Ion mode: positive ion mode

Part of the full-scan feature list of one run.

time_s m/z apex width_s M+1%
1022 672.588 4.2e1 6 -
1022 601.492 4.1e1 12 -
1022 487.316 2.5e1 4 -
1022 609.564 6.3e1 4 -
1022 671.570 4.4e1 6 -
1022 494.434 3.3e1 7 -
1022 544.448 2.3e1 6 -
1023 633.553 5.7e1 5 -
1023 534.467 5.1e1 7 -
1023 555.520 4.2e1 4 -
1023 714.639 3.3e1 4 -
1023 304.959 2.8e1 11 -
1023 528.514 2.5e1 5 -
1023 511.472 2.0e1 4 -
1023 468.416 1.8e1 4 -
1023 588.502 6.1e1 8 -
1023 718.657 6.0e1 4 -
1023 587.478 4.2e1 7 -
1023 685.587 3.2e1 5 -
1023 532.455 3.1e1 3 -
1024 619.548 6.4e1 15 -
1024 672.576 5.6e1 11 -
1024 589.501 4.6e1 6 -
1024 546.466 4.3e1 4 -
1024 537.482 3.6e1 6 -
1024 611.482 2.8e1 4 -
1024 519.428 2.6e1 16 -
1024 661.574 6.1e1 3 -
1024 665.614 4.8e1 4 -
1024 146.984 2.6e1 3 -
1024 740.631 2.5e1 4 -
1024 492.422 2.2e1 6 -
1024 326.866 2.1e1 6 -
1024 727.626 1.8e1 4 -
1024 776.718 1.7e1 4 -
1024 170.090 1.4e1 6 -
1025 538.495 7.3e1 12 -
1025 603.512 5.6e1 21 -
1025 631.544 5.5e1 8 -
1025 368.370 5.1e1 4 -
1025 730.621 3.7e1 3 -
1025 102.131 3.1e1 5 -
1025 1103.647 2.6e1 7 -
1025 702.622 6.0e1 5 -
1025 615.514 4.8e1 5 -
1025 680.416 2.8e1 3 -
1025 480.423 2.4e1 9 -
1026 265.955 7.6e1 8 -
1026 602.519 7.6e1 9 -
1026 644.559 6.9e1 6 -
1026 526.501 5.3e1 4 -
1026 498.460 3.7e1 10 -
1026 710.458 3.1e1 4 -
1026 103.960 1.8e1 12 -
1026 616.532 7.4e1 9 -
1026 526.489 6.2e1 13 -
1026 628.521 5.2e1 9 -
1026 614.505 5.1e1 23 -
1026 643.544 4.1e1 11 -
1026 401.921 2.5e1 4 -
1026 393.270 2.3e1 4 -
1026 518.418 2.3e1 11 -
1026 495.433 2.1e1 5 -
1027 621.559 6.6e1 11 -
1027 694.664 4.8e1 5 -
1027 549.484 4.5e1 6 -
1027 182.187 4.1e1 9 -
1027 732.671 3.7e1 6 -
1027 532.443 3.4e1 2 -
1027 146.981 2.6e1 3 -
1027 484.466 2.4e1 5 -
1027 713.611 2.2e1 5 -
1027 427.272 2.2e1 6 -
1027 635.578 7.3e1 13 -
1027 600.499 5.6e1 12 -
1027 670.564 4.7e1 5 -
1027 742.649 2.4e1 5 -
1027 491.405 1.2e1 5 -
1028 623.574 7.2e1 4 -
1028 420.294 5.7e1 10 -
1028 645.556 5.5e1 12 -
1028 512.485 5.0e1 4 -
1028 520.439 4.4e1 7 -
1028 587.492 3.2e1 3 -
1028 685.147 3.0e1 8 -
1028 540.508 6.1e1 10 -
1028 443.298 4.4e1 10 -
1028 512.477 4.0e1 7 -
1028 703.633 3.5e1 6 -
1028 496.444 3.2e1 6 -
1028 508.453 3.1e1 6 -
1028 571.445 3.0e1 3 -
1029 686.593 7.0e1 11 -
1029 589.500 6.3e1 3 -
1029 659.563 5.9e1 6 -
1029 522.467 5.6e1 13 -
1029 539.493 4.0e1 4 -
1029 633.549 6.3e1 3 -
1029 581.537 6.1e1 10 -
1029 656.554 5.9e1 11 -
